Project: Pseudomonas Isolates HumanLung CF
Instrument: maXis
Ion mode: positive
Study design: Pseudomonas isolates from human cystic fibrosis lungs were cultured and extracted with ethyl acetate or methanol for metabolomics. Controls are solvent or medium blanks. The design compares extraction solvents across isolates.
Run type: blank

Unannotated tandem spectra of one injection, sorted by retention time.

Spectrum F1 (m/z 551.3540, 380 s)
[551.3539, 100.00]
[465.2458, 4.10]
[425.2149, 3.91]
[228.1262, 3.29]
[305.1582, 2.82]
[531.6569, 2.82]
[511.0235, 2.77]
[123.1155, 2.53]
[163.8986, 2.48]
[547.4255, 2.48]

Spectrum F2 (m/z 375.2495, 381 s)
[375.2504, 100.00]
[242.9248, 9.06]
[287.0250, 8.07]
[373.1960, 7.93]
[172.1616, 7.65]
[180.8765, 7.65]
[192.0941, 6.94]
[192.9610, 6.52]
[294.0181, 6.52]
[288.0202, 6.37]

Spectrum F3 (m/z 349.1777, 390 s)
[349.1810, 100.00]
[141.1669, 11.44]
[121.1038, 10.28]
[220.9353, 9.95]
[301.0844, 9.12]
[125.1060, 8.95]
[215.1038, 8.46]
[199.1680, 8.12]
[241.0368, 7.96]
[138.0496, 7.79]

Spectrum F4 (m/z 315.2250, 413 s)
[315.2252, 100.00]
[313.2068, 14.98]
[313.2346, 7.90]
[245.0694, 7.45]
[181.0157, 5.88]
[244.2664, 5.61]
[281.7839, 5.24]
[272.0323, 5.15]
[190.9377, 5.05]
[294.9124, 4.96]

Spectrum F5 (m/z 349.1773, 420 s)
[349.1776, 100.00]
[309.9597, 14.34]
[281.7239, 11.43]
[305.9618, 11.43]
[323.0705, 10.66]
[307.8580, 9.69]
[309.0112, 9.30]
[302.9726, 8.92]
[221.9303, 8.72]
[248.9093, 8.53]

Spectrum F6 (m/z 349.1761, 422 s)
[349.1790, 100.00]
[165.0777, 10.42]
[256.9576, 8.06]
[308.7104, 7.82]
[308.7524, 7.45]
[290.3483, 7.20]
[203.1811, 7.07]
[220.9473, 6.70]
[227.1267, 6.57]
[259.1935, 6.57]

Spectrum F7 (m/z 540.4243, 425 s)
[540.4238, 100.00]
[270.2791, 26.00]
[169.0836, 16.46]
[480.4722, 14.48]
[507.4964, 11.51]
[498.4894, 8.54]
[510.0155, 8.29]
[124.0778, 7.30]
[177.1126, 7.18]
[183.8806, 7.18]

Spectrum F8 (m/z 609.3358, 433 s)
[609.3389, 100.00]
[496.8120, 11.44]
[524.8845, 11.44]
[606.3917, 11.02]
[388.0394, 9.75]
[588.3863, 9.75]
[262.9226, 9.53]
[382.2526, 9.53]
[365.9251, 9.11]
[498.4631, 9.11]

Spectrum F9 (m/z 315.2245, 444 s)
[315.2258, 100.00]
[313.2111, 16.69]
[273.8909, 5.09]
[149.0614, 4.60]
[218.0760, 4.60]
[124.9103, 4.50]
[292.1683, 4.39]
[230.9841, 4.20]
[285.7523, 4.20]
[305.7147, 4.10]

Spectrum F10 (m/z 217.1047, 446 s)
[217.1053, 100.00]
[161.1010, 8.18]
[181.9136, 7.50]
[123.0449, 6.96]
[215.1293, 6.82]
[169.1206, 6.68]
[110.1087, 6.14]
[133.9773, 5.46]

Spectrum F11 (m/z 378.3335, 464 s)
[378.3339, 100.00]
[344.2971, 8.20]
[60.8966, 7.16]
[364.7879, 6.46]
[332.3885, 6.01]
[149.1270, 5.77]
[335.4061, 5.43]
[144.0682, 5.31]
[258.9724, 5.20]
[339.8444, 5.20]

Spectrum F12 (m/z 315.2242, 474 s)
[315.2264, 100.00]
[313.2100, 17.05]
[171.1033, 5.48]
[290.9858, 5.48]
[271.1056, 5.18]
[313.2774, 5.18]
[232.9261, 4.87]
[274.1905, 4.87]
[281.0562, 4.87]
[170.9628, 4.77]
